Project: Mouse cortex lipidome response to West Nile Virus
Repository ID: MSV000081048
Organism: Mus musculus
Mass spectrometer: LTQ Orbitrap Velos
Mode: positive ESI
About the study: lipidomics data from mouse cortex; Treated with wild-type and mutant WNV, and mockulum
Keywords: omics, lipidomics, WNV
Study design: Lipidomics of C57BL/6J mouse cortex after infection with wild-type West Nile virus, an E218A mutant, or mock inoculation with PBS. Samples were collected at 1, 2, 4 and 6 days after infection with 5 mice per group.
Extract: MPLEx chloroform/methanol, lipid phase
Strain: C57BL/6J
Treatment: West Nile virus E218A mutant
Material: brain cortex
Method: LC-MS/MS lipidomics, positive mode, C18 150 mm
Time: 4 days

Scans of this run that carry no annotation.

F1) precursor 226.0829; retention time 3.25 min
128.0661; 46 / 191.0760; 101 / 194.1274; 171 / 196.1410; 119 / 208.2351; 105 / 209.1650; 999

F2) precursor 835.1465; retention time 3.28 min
184.0556; 999 / 207.8381; 153 / 268.0660; 900 / 336.2103; 132 / 355.9255; 184 / 358.0486; 144 / 432.2844; 132 / 539.3569; 134 / 589.5363; 154 / 635.3428; 174 / 687.3280; 175 / 758.4122; 179 / 766.3884; 136 / 776.7186; 256 / 789.5692; 191 / 802.1995; 148 / 803.7805; 309 / 815.7579; 191 / 816.5508; 366 / 817.3938; 196 / 818.1709; 196 / 825.9513; 278

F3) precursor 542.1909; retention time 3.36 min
202.0307; 64 / 274.0774; 277 / 275.0259; 120 / 341.2646; 65 / 378.0316; 216 / 394.0263; 217 / 395.1273; 43 / 423.3018; 76 / 441.3249; 65 / 460.0316; 999 / 476.1090; 76 / 481.3152; 67 / 482.1670; 403 / 510.4088; 69 / 523.3909; 42 / 524.4095; 96

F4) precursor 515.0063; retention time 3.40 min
104.9921; 380 / 120.9659; 38 / 186.9948; 999 / 202.9686; 85 / 268.9979; 490 / 284.9717; 36

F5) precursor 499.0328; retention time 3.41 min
104.9921; 447 / 106.8540; 10 / 120.9664; 14 / 144.9275; 12 / 171.0211; 176 / 186.9948; 999 / 202.9673; 23 / 209.9086; 11 / 253.0245; 180 / 268.9978; 440 / 407.8326; 10 / 415.4044; 12 / 457.7288; 10

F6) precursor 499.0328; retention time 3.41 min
269.0221; 47 / 334.9034; 85 / 350.8905; 178 / 367.0138; 16 / 415.9280; 30 / 417.0048; 999 / 430.2225; 12 / 432.9867; 55 / 441.0014; 25 / 454.9586; 74 / 464.3754; 11 / 466.2614; 12 / 467.2117; 15 / 481.0459; 14

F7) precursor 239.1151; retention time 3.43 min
89.0797; 205 / 131.0875; 12 / 133.0074; 999 / 135.0259; 14 / 151.0575; 168 / 157.0793; 10 / 163.1349; 13 / 165.0640; 18 / 177.0435; 234 / 189.1536; 11 / 193.1926; 11 / 195.1312; 100 / 196.1016; 19 / 197.1075; 12 / 207.0650; 16 / 219.8527; 11 / 221.1691; 184 / 222.1758; 44

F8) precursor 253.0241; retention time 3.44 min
104.9921; 999 / 116.9803; 29 / 121.1059; 28 / 127.9651; 30 / 151.1473; 30 / 162.8302; 28 / 171.0211; 185 / 194.1146; 129 / 209.1249; 49 / 223.1403; 52 / 236.1311; 35

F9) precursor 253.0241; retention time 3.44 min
99.0524; 34 / 104.9581; 110 / 144.8462; 34 / 157.0266; 34 / 160.8273; 38 / 170.9921; 999 / 173.0819; 34 / 180.9569; 58 / 187.0051; 319 / 193.0562; 72 / 194.0706; 91 / 195.1122; 85 / 197.0719; 140 / 209.0087; 41 / 209.9505; 50 / 211.0462; 57 / 217.2146; 69 / 221.2095; 86 / 223.0867; 43 / 224.8773; 58 / 235.1424; 619 / 236.2005; 131

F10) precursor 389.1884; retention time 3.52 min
221.0286; 273 / 241.9507; 350 / 257.0875; 89 / 258.0149; 117 / 259.9763; 71 / 263.2333; 86 / 267.1606; 103 / 274.1210; 91 / 277.1860; 70 / 278.1922; 126 / 279.1146; 228 / 287.2745; 98 / 290.9769; 294 / 304.8632; 75 / 306.8733; 74 / 314.9035; 83 / 326.1851; 132 / 344.3597; 201 / 345.0247; 173 / 353.1071; 124 / 371.0999; 999 / 372.1940; 759

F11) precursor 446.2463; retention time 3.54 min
109.0563; 147 / 144.9274; 262 / 149.0228; 999 / 180.8944; 209 / 221.1105; 987 / 222.1133; 584 / 262.8853; 136

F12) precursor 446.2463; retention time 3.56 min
85.1173; 116 / 141.0913; 579 / 143.9944; 25 / 148.9436; 57 / 289.0895; 999 / 297.0849; 33 / 300.8434; 173 / 305.1903; 23 / 307.2614; 361 / 324.0921; 23 / 341.1228; 40 / 348.9232; 36 / 357.1695; 66 / 371.8470; 26 / 375.1377; 57 / 389.0624; 24 / 401.8456; 22 / 402.8906; 46 / 429.1519; 129 / 429.9581; 54 / 431.0264; 531 / 431.6604; 27

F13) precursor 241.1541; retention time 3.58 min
109.1147; 36 / 111.0437; 101 / 125.1205; 29 / 139.9723; 19 / 141.1707; 48 / 151.1118; 21 / 153.1122; 22 / 156.1024; 20 / 163.1750; 27 / 165.0252; 20 / 167.1177; 25 / 169.0677; 17 / 171.0956; 37 / 181.0526; 16 / 185.1089; 52 / 195.1988; 122 / 196.1466; 112 / 198.1193; 24 / 205.1198; 130 / 223.2209; 999 / 224.2167; 63 / 226.1398; 16

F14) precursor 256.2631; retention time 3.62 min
85.1071; 21 / 100.0879; 57 / 124.0987; 77 / 142.9859; 27 / 144.1132; 31 / 147.0861; 38 / 153.0523; 30 / 154.0920; 32 / 195.9489; 42 / 200.1462; 15 / 203.0226; 27 / 210.1591; 112 / 212.0407; 96 / 215.1136; 30 / 220.1430; 143 / 221.1149; 69 / 224.2172; 111 / 238.0031; 999 / 239.0527; 377

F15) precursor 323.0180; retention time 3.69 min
98.9841; 13 / 137.0452; 6 / 195.0433; 5 / 223.0383; 27 / 239.0329; 5 / 251.0332; 107 / 252.0368; 17 / 267.0278; 6 / 295.0229; 137 / 296.0269; 20 / 323.0179; 999

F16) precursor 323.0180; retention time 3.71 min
149.0716; 24 / 169.1380; 24 / 201.1178; 29 / 209.1182; 39 / 209.8687; 38 / 210.9317; 309 / 213.0035; 133 / 214.0662; 20 / 222.8252; 38 / 237.1310; 20 / 242.2779; 39 / 247.2002; 52 / 263.2577; 36 / 265.1978; 81 / 266.0493; 32 / 267.2512; 22 / 276.1525; 27 / 279.1183; 23 / 291.3025; 41 / 305.0721; 848 / 305.9572; 72 / 323.0197; 999

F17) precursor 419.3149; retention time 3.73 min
85.1165; 120 / 127.0477; 548 / 148.9332; 124 / 167.0330; 56 / 202.9660; 18 / 275.0333; 999 / 276.9345; 20 / 293.1757; 482 / 293.8717; 19 / 307.0969; 81 / 321.2664; 36 / 333.9486; 37 / 346.2315; 59 / 346.9273; 23 / 356.1252; 22 / 359.0901; 21 / 361.1908; 19 / 375.0451; 36 / 387.2843; 23 / 400.9626; 366 / 402.0644; 114 / 402.9839; 35

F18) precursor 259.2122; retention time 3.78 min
102.1074; 817 / 140.9841; 748 / 184.1331; 930 / 193.8835; 805 / 193.8955; 718 / 199.1123; 923 / 202.9331; 761 / 222.7742; 999 / 253.0179; 833

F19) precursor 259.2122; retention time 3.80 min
96.9931; 71 / 127.1053; 56 / 159.1717; 113 / 161.1284; 110 / 175.0841; 75 / 182.1045; 191 / 184.0282; 71 / 193.1713; 40 / 198.0611; 75 / 199.1655; 37 / 201.1886; 999 / 203.1027; 101 / 213.1017; 33 / 214.1152; 337 / 215.0195; 62 / 218.9578; 93 / 223.1705; 131 / 225.0597; 43 / 228.0045; 212 / 241.2300; 488 / 242.0501; 234

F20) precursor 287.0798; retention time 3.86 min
171.1499; 60 / 174.9790; 32 / 177.1025; 999 / 177.9826; 32 / 184.2085; 24 / 186.8860; 27 / 189.0612; 40 / 195.9272; 28 / 210.1683; 197 / 213.1505; 34 / 227.1577; 70 / 228.2144; 46 / 229.0880; 76 / 237.1998; 26 / 241.0129; 45 / 242.0811; 76 / 251.1217; 73 / 255.1355; 393 / 257.0793; 34 / 259.2741; 25 / 269.2382; 406 / 270.1464; 107

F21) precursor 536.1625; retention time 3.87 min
106.0405; 14 / 147.0656; 27 / 149.0444; 572 / 167.0547; 150 / 211.1469; 19 / 221.0837; 110 / 221.1096; 29 / 223.0626; 110 / 225.0438; 25 / 239.0940; 56 / 281.0502; 779 / 283.0273; 18 / 299.0609; 999 / 326.9647; 39 / 341.0174; 115 / 344.9749; 228 / 355.0699; 22 / 359.0275; 136 / 415.0355; 454 / 433.1767; 18 / 438.8315; 15 / 503.1059; 23

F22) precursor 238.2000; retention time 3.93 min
117.0859; 21 / 123.1148; 10 / 176.9893; 28 / 180.1228; 16 / 192.0216; 15 / 193.0710; 999 / 193.9394; 12 / 196.2510; 10 / 219.9964; 269 / 221.0555; 111

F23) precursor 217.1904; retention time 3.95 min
70.9869; 11 / 95.0195; 18 / 109.1229; 19 / 125.1009; 18 / 129.1364; 38 / 133.1334; 12 / 156.1867; 12 / 157.1884; 20 / 171.2186; 25 / 172.0682; 999 / 173.1528; 120 / 175.0349; 41 / 182.1076; 10 / 183.0990; 35 / 185.1143; 63 / 189.0820; 23 / 199.0718; 309 / 200.1567; 139

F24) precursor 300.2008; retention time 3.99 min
128.9622; 37 / 139.0352; 50 / 144.0225; 27 / 160.0882; 38 / 167.9962; 72 / 172.0900; 48 / 186.2168; 28 / 187.1614; 35 / 210.1793; 38 / 213.1454; 48 / 237.1457; 48 / 239.1454; 28 / 241.1906; 130 / 242.1385; 120 / 247.1812; 26 / 252.2204; 31 / 255.1381; 149 / 264.1195; 50 / 265.2959; 51 / 268.1710; 305 / 282.1241; 635 / 283.2059; 999

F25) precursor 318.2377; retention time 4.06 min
155.0574; 56 / 182.0851; 53 / 184.1379; 35 / 209.1185; 32 / 221.1431; 38 / 230.0688; 45 / 242.2643; 52 / 244.1196; 37 / 248.1765; 77 / 254.1036; 37 / 255.1171; 127 / 256.0948; 38 / 264.1508; 37 / 265.1002; 67 / 272.2406; 55 / 273.1006; 226 / 282.0646; 99 / 283.2749; 47 / 284.1304; 34 / 286.2661; 140 / 300.0902; 999 / 301.1761; 220

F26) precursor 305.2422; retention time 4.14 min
123.1014; 62 / 149.1298; 74 / 152.0619; 89 / 153.0806; 99 / 174.0068; 216 / 175.1003; 71 / 177.0715; 65 / 200.1825; 85 / 210.0715; 989 / 216.2307; 86 / 228.2299; 85 / 242.1799; 226 / 247.0674; 225 / 256.2661; 155 / 259.2640; 320 / 260.2306; 230 / 261.2092; 69 / 262.0843; 103 / 264.0934; 80 / 269.1809; 196 / 277.2778; 141 / 288.2103; 999

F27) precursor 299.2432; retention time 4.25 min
191.1439; 56 / 199.0882; 186 / 207.2237; 34 / 212.1033; 41 / 226.0982; 75 / 231.2253; 26 / 233.1644; 28 / 235.0813; 166 / 236.0540; 28 / 238.2281; 69 / 239.2065; 23 / 241.1984; 408 / 243.1960; 45 / 249.2268; 22 / 263.1216; 54 / 264.2185; 32 / 267.2151; 433 / 269.3074; 23 / 271.2990; 32 / 281.2758; 793 / 282.1330; 999 / 291.7251; 26

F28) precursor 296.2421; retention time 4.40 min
171.0983; 13 / 172.1142; 13 / 233.2080; 30 / 243.2562; 15 / 251.1314; 999 / 261.1730; 117 / 264.2507; 25 / 266.0592; 16 / 268.1167; 15 / 276.1120; 18 / 278.1290; 491 / 279.1529; 678 / 280.0576; 11

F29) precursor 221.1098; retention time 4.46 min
73.0069; 45 / 81.1110; 22 / 121.1057; 94 / 135.0841; 47 / 143.0158; 69 / 147.0168; 106 / 157.0470; 109 / 159.1778; 71 / 160.9920; 29 / 175.2101; 364 / 177.1372; 51 / 179.1198; 126 / 185.1441; 100 / 192.1843; 34 / 193.1949; 187 / 203.1490; 999 / 204.1706; 381

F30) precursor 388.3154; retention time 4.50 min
196.9771; 27 / 221.1349; 91 / 233.0359; 21 / 245.1253; 34 / 247.2133; 42 / 261.2221; 21 / 274.2233; 46 / 285.0663; 24 / 312.3062; 206 / 313.0270; 27 / 325.2191; 110 / 330.2090; 999 / 330.9003; 39 / 341.2819; 26 / 342.3589; 46 / 343.2317; 88 / 344.1743; 31 / 350.2070; 32 / 352.2117; 96 / 353.2038; 32 / 370.2615; 322 / 371.2055; 143

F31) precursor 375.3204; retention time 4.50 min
128.9535; 16 / 154.1224; 44 / 155.1254; 27 / 171.1486; 94 / 172.1325; 50 / 172.1521; 65 / 204.0568; 105 / 205.0601; 151 / 216.0961; 38 / 217.0987; 46 / 221.1084; 16 / 222.0864; 16 / 233.0834; 683 / 234.0868; 999 / 256.1287; 18 / 257.1312; 47 / 296.1600; 19 / 307.1716; 64 / 357.1843; 22 / 357.2394; 14 / 358.1765; 74 / 375.3248; 14

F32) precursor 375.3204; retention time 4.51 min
155.1165; 57 / 172.0386; 999 / 202.0972; 57 / 212.1914; 191 / 216.0370; 149 / 217.0779; 180 / 233.0760; 187 / 234.0544; 293 / 235.1032; 133 / 256.0592; 73 / 257.1075; 134 / 276.3423; 64 / 290.0506; 71 / 294.2088; 615 / 305.2306; 66 / 307.1592; 249 / 312.2371; 611 / 315.3822; 66 / 330.1135; 99 / 357.2071; 565 / 358.1412; 211 / 359.3294; 66

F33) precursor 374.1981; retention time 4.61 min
154.1000; 30 / 171.1406; 32 / 172.0705; 18 / 186.0020; 18 / 203.9857; 37 / 206.1234; 23 / 216.0455; 222 / 221.1867; 15 / 233.0611; 999 / 249.1219; 25 / 256.1671; 149 / 292.3061; 20 / 295.1876; 23 / 300.3584; 17 / 311.3442; 47 / 316.2026; 15 / 319.2041; 15 / 329.2993; 27 / 330.1836; 15 / 356.2750; 179 / 357.1864; 126 / 374.1952; 838

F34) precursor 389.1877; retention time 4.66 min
130.0318; 18 / 138.1273; 21 / 221.1102; 172 / 222.1135; 106 / 372.1816; 9 / 373.1662; 10 / 389.1886; 999

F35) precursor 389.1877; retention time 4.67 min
152.0926; 148 / 169.1219; 881 / 221.0979; 244 / 222.0150; 999 / 223.0947; 28 / 224.2068; 28 / 232.0378; 40 / 236.0693; 27 / 247.1200; 37 / 265.0567; 35 / 272.1399; 118 / 304.7267; 51 / 309.1971; 64 / 319.9516; 36 / 345.3197; 49 / 346.1809; 76 / 352.2704; 36 / 355.3797; 57 / 358.1081; 51 / 362.1102; 40 / 372.1190; 660 / 373.2120; 192

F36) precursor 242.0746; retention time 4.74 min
111.0623; 32 / 178.9554; 35 / 197.0747; 48 / 206.9023; 104 / 223.0265; 16 / 224.0172; 384 / 225.0401; 999

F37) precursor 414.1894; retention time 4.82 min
129.0145; 40 / 187.0387; 38 / 193.1133; 38 / 238.9771; 44 / 249.1278; 40 / 261.1495; 159 / 269.1378; 136 / 270.1567; 70 / 324.2830; 50 / 329.1938; 43 / 333.1755; 37 / 351.2572; 145 / 355.3778; 175 / 356.3172; 325 / 369.1445; 135 / 379.0606; 38 / 382.1692; 55 / 395.3062; 57 / 396.1763; 419 / 397.2611; 999 / 398.0532; 42 / 405.7560; 109

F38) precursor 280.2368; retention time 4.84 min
120.9349; 29 / 135.0323; 14 / 141.9919; 24 / 150.1605; 28 / 153.0314; 13 / 165.1086; 58 / 168.0384; 12 / 179.1603; 14 / 189.0893; 43 / 193.1490; 15 / 198.2133; 13 / 199.0861; 16 / 205.2085; 17 / 212.1734; 28 / 219.0825; 28 / 221.2618; 30 / 234.1912; 13 / 235.1532; 244 / 236.1345; 17 / 245.2214; 235 / 262.0374; 570 / 263.2289; 999

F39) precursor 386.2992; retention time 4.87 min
223.0327; 72 / 232.1074; 78 / 233.2697; 215 / 234.0752; 70 / 256.1622; 165 / 283.2928; 102 / 288.2607; 66 / 290.2828; 86 / 301.0127; 105 / 305.2407; 148 / 310.3835; 62 / 323.2427; 62 / 328.3565; 144 / 340.4173; 72 / 341.4044; 422 / 342.2809; 59 / 348.3501; 91 / 350.1790; 726 / 354.0548; 186 / 356.3596; 69 / 368.2807; 999 / 369.3787; 247

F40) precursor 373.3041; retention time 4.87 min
151.0750; 15 / 154.1222; 48 / 168.0805; 32 / 169.0880; 13 / 171.1488; 120 / 202.0412; 32 / 204.0569; 201 / 206.0712; 12 / 218.0602; 18 / 221.0834; 17 / 233.0835; 999 / 233.1320; 10 / 290.0938; 36 / 295.1552; 18 / 356.2152; 10 / 357.1720; 62

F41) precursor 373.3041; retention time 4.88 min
151.0516; 64 / 172.2245; 85 / 187.0999; 133 / 221.0799; 60 / 224.2094; 97 / 227.2101; 70 / 233.0179; 999 / 233.9330; 62 / 256.1309; 61 / 283.9424; 92 / 288.3360; 56 / 290.1253; 642 / 295.1462; 70 / 310.1840; 103 / 327.2120; 80 / 328.2282; 419 / 338.0589; 151 / 341.2984; 145 / 355.1728; 522 / 356.1791; 506 / 357.1545; 165 / 364.0489; 59

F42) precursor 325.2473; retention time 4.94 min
178.0434; 16 / 206.1463; 16 / 229.1941; 16 / 237.0689; 18 / 247.2596; 20 / 255.1241; 97 / 262.1857; 46 / 264.3004; 14 / 272.1500; 245 / 273.1331; 164 / 289.3038; 11 / 290.1674; 999 / 291.1173; 91 / 307.1852; 367 / 308.1652; 696

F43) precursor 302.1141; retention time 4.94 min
102.0909; 562 / 151.0217; 348 / 159.0806; 999 / 207.9422; 297 / 221.1095; 643 / 231.0617; 794 / 283.2048; 369 / 284.1624; 680

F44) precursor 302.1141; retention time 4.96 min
97.0047; 96 / 123.8517; 87 / 168.0982; 89 / 174.2069; 78 / 179.0546; 112 / 184.0631; 128 / 188.0727; 158 / 201.1808; 121 / 203.9919; 85 / 206.0367; 74 / 216.1174; 171 / 221.0481; 196 / 230.0602; 389 / 231.0091; 187 / 241.2252; 91 / 257.0917; 475 / 258.2382; 84 / 260.1206; 127 / 260.8030; 72 / 284.0721; 999 / 285.1468; 422 / 298.0844; 135

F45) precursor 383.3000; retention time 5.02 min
163.1033; 78 / 183.1230; 39 / 199.1472; 82 / 208.2437; 50 / 225.1138; 37 / 227.0983; 37 / 239.2135; 94 / 243.2434; 41 / 248.9372; 47 / 250.0699; 53 / 255.1231; 57 / 267.0371; 47 / 296.1295; 55 / 298.1114; 42 / 307.1550; 62 / 325.2299; 926 / 338.1040; 41 / 338.9518; 69 / 348.3029; 44 / 351.4062; 163 / 365.2242; 999 / 366.1461; 216

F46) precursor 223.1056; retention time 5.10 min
79.0498; 18 / 95.0027; 26 / 98.9882; 21 / 123.1294; 101 / 135.0203; 20 / 147.1141; 33 / 149.1716; 57 / 159.1390; 19 / 161.1677; 31 / 162.9884; 144 / 167.1265; 44 / 177.1178; 511 / 179.1615; 39 / 181.1429; 65 / 187.0579; 62 / 187.8240; 22 / 193.1580; 19 / 195.0679; 144 / 196.9150; 41 / 204.9948; 999 / 206.1638; 194 / 207.0611; 127

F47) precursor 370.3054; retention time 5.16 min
224.0900; 185 / 238.0260; 51 / 242.1991; 107 / 282.1174; 56 / 285.0099; 140 / 286.1638; 51 / 289.2393; 145 / 294.2881; 80 / 306.2826; 119 / 307.2083; 266 / 308.0854; 55 / 311.1685; 60 / 312.0446; 129 / 323.3144; 64 / 324.2241; 80 / 325.1704; 607 / 327.0949; 101 / 328.1374; 153 / 335.2440; 94 / 338.3106; 262 / 352.2269; 999 / 353.2607; 281

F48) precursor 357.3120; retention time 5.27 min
133.0441; 76 / 151.1536; 108 / 170.1009; 122 / 220.1157; 156 / 226.2619; 87 / 227.2212; 159 / 233.1345; 61 / 245.1426; 427 / 263.2549; 102 / 267.2533; 147 / 269.0552; 62 / 276.2852; 213 / 294.2783; 892 / 310.2782; 121 / 311.2386; 158 / 312.2453; 206 / 313.2225; 77 / 322.2966; 91 / 324.3729; 119 / 325.2712; 376 / 339.2038; 999 / 340.2788; 935

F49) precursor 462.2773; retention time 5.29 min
128.9532; 24 / 137.0448; 7 / 144.9284; 6 / 149.0429; 6 / 188.9746; 5 / 200.1641; 27 / 206.0726; 10 / 233.0829; 5 / 263.1205; 61 / 264.1231; 6 / 273.0815; 6 / 430.2515; 76 / 431.2607; 10 / 444.2018; 7 / 444.2802; 11 / 444.3577; 7 / 445.3407; 11 / 462.2778; 999

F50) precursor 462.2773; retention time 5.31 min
191.1669; 27 / 209.0458; 25 / 233.0735; 29 / 241.1321; 34 / 263.1281; 36 / 265.0978; 27 / 291.2298; 62 / 308.0441; 44 / 317.2444; 30 / 376.8835; 58 / 379.0890; 31 / 381.2763; 58 / 399.1563; 210 / 400.2019; 43 / 404.1616; 99 / 417.0197; 156 / 418.1906; 100 / 426.2173; 53 / 430.2620; 495 / 431.2419; 30 / 444.1893; 999 / 445.1190; 553

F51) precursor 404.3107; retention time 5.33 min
158.1524; 19 / 172.0811; 23 / 185.1591; 103 / 212.2112; 24 / 228.1521; 47 / 233.0387; 79 / 247.0818; 444 / 248.1132; 11 / 249.1055; 10 / 259.2780; 13 / 276.2273; 220 / 294.1973; 66 / 321.2437; 20 / 323.3270; 31 / 341.1703; 117 / 359.1528; 100 / 360.2226; 26 / 369.2325; 16 / 372.2372; 12 / 386.1937; 999 / 387.1802; 77 / 404.3063; 93

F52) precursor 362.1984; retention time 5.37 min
140.0415; 18 / 142.0762; 11 / 157.1271; 90 / 159.0667; 54 / 170.0432; 22 / 206.0342; 98 / 223.1485; 45 / 279.0876; 999 / 328.1759; 25 / 344.2851; 34 / 345.1426; 925

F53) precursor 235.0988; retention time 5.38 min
119.0989; 27 / 125.0146; 20 / 129.0185; 15 / 139.9651; 251 / 142.1831; 55 / 151.9779; 316 / 152.9465; 28 / 161.0298; 20 / 170.0796; 240 / 171.0275; 61 / 175.0970; 38 / 189.0883; 121 / 191.2069; 61 / 193.1189; 40 / 199.2434; 30 / 200.2228; 20 / 204.1099; 104 / 206.0547; 999 / 207.0908; 118 / 208.0442; 49 / 217.0976; 332 / 218.1559; 148

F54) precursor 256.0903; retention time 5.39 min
110.9802; 155 / 111.9613; 14 / 177.0433; 12 / 177.9719; 14 / 179.0667; 141 / 183.1156; 21 / 196.2291; 15 / 197.2504; 32 / 198.1029; 13 / 206.1443; 13 / 206.9296; 142 / 209.2086; 14 / 211.1461; 25 / 219.2394; 22 / 220.0859; 75 / 223.1505; 25 / 224.0199; 161 / 225.0000; 999 / 236.1877; 14 / 237.0993; 232 / 237.9964; 848 / 239.1137; 160

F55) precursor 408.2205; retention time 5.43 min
199.1396; 12 / 208.0981; 14 / 210.0083; 36 / 249.1064; 14 / 250.1742; 10 / 251.1420; 28 / 267.1740; 104 / 268.1957; 13 / 307.2316; 27 / 324.2308; 16 / 325.1128; 50 / 345.0287; 24 / 350.2448; 16 / 363.1812; 34 / 373.2217; 22 / 376.2204; 23 / 388.2231; 10 / 389.2606; 129 / 390.2088; 999 / 391.1548; 692 / 391.7704; 25

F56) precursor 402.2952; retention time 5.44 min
128.9524; 24 / 170.0956; 55 / 206.0728; 117 / 233.0833; 518 / 276.1967; 33 / 366.2255; 44 / 384.1817; 35 / 384.3320; 36 / 385.1663; 999 / 402.2934; 73

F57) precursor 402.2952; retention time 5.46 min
122.9753; 44 / 185.0172; 33 / 213.2036; 34 / 222.0953; 46 / 233.0070; 767 / 246.2406; 41 / 286.0199; 39 / 304.2667; 49 / 321.1984; 56 / 327.2031; 66 / 338.1367; 41 / 339.1772; 855 / 342.0536; 37 / 344.2509; 135 / 352.1909; 41 / 357.1311; 999 / 366.1672; 178 / 370.1296; 38 / 383.2916; 108 / 384.2284; 324 / 385.2339; 589 / 386.1862; 46

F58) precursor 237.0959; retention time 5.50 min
81.0432; 45 / 94.1079; 42 / 97.1060; 79 / 125.9197; 37 / 142.0455; 82 / 150.0671; 38 / 154.0428; 328 / 161.0771; 53 / 170.2119; 94 / 177.0809; 49 / 193.1384; 38 / 195.0604; 448 / 196.1711; 69 / 199.1919; 73 / 201.2400; 161 / 205.1014; 91 / 206.1649; 98 / 207.2197; 75 / 208.1099; 869 / 209.1702; 123 / 219.1565; 999 / 220.2097; 94

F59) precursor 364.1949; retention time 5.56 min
140.0804; 21 / 157.1597; 69 / 159.1679; 39 / 170.0694; 45 / 206.0679; 22 / 207.0748; 18 / 208.0316; 115 / 223.0400; 46 / 246.0554; 18 / 249.0667; 97 / 250.0412; 25 / 278.1561; 21 / 279.1680; 19 / 280.0904; 60 / 281.0620; 850 / 301.2257; 133 / 319.1529; 205 / 331.9814; 22 / 334.3292; 18 / 346.1687; 263 / 347.1388; 999 / 348.3493; 19

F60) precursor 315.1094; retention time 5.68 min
142.0676; 157 / 145.0103; 81 / 165.0331; 82 / 171.1283; 492 / 172.1614; 616 / 173.1684; 248 / 187.1721; 140 / 189.1194; 102 / 203.0724; 75 / 212.2257; 149 / 215.1141; 74 / 241.0722; 192 / 243.0373; 968 / 255.0493; 80 / 256.1322; 77 / 269.1080; 78 / 270.0902; 163 / 271.1312; 74 / 279.2977; 69 / 296.2501; 74 / 297.1630; 999 / 298.1300; 85

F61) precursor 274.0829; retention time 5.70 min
133.0437; 46 / 156.9952; 46 / 161.1583; 22 / 163.1722; 59 / 177.0241; 45 / 183.0924; 48 / 204.1549; 51 / 216.9449; 49 / 218.1807; 76 / 231.1270; 106 / 238.1974; 66 / 239.0785; 482 / 255.1387; 146 / 257.1845; 999

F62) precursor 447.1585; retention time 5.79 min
141.1192; 78 / 149.0373; 35 / 215.1881; 33 / 233.1189; 107 / 238.1163; 62 / 249.0478; 40 / 258.9767; 31 / 262.8349; 59 / 263.7135; 44 / 289.2159; 140 / 307.2733; 76 / 346.1344; 35 / 359.1449; 53 / 364.2739; 40 / 402.2512; 28 / 411.4676; 64 / 412.2351; 49 / 415.3609; 82 / 428.3103; 88 / 429.1942; 999 / 430.3457; 532 / 431.2360; 104

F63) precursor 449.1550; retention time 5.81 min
102.0434; 189 / 118.1560; 196 / 128.0545; 222 / 128.9521; 202 / 138.8425; 214 / 147.9593; 186 / 189.1869; 208 / 204.7897; 198 / 206.0719; 353 / 224.0807; 295 / 233.0832; 528 / 242.8618; 235 / 249.1147; 356 / 263.8557; 199 / 277.9982; 219 / 319.1451; 398 / 337.0211; 421 / 393.0852; 999 / 430.0451; 214
